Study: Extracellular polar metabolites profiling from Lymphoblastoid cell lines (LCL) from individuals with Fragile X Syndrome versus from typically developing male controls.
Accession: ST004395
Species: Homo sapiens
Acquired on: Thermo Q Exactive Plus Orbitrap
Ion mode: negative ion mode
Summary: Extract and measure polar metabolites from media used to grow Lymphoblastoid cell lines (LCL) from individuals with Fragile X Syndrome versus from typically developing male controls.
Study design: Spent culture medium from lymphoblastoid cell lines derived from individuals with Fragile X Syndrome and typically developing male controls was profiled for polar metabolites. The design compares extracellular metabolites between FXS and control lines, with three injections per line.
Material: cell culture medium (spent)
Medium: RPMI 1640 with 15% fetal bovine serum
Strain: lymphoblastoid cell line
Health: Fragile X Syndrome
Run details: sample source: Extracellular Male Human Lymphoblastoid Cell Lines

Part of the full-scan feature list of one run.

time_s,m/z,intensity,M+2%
658,177.041,5.9e4,-
658,151.061,5.6e4,-
658,162.030,5.4e4,-
658,118.003,4.7e4,-
658,132.899,4.7e4,-
658,104.024,4.7e4,-
658,218.068,4.7e4,-
658,288.987,4.5e4,-
658,115.919,4.5e4,-
658,182.046,4.4e4,-
658,188.093,4.4e4,-
658,141.066,4.3e4,-
660,353.899,2.0e5,5
660,146.071,1.4e5,-
660,130.021,9.4e4,-
660,162.078,7.1e4,-
660,216.897,7.1e4,-
660,112.011,6.9e4,-
660,155.035,6.4e4,-
660,147.030,6.3e4,-
660,168.081,4.7e4,-
661,184.954,1.1e5,-
661,132.029,5.6e4,-
661,238.891,5.1e4,-
663,294.993,1.1e5,-
663,158.934,6.6e4,-
663,372.971,4.5e4,-
663,304.068,5.6e4,-
664,216.918,1.2e5,-
666,225.089,1.2e5,-
666,178.061,9.6e4,-
666,169.051,7.6e4,-
666,147.030,7.6e4,-
666,203.057,6.1e4,-
666,143.035,5.8e4,-
666,94.003,5.5e4,-
666,212.989,5.3e4,-
666,185.046,5.1e4,-
666,230.068,4.3e4,-
667,87.007,2.0e5,-
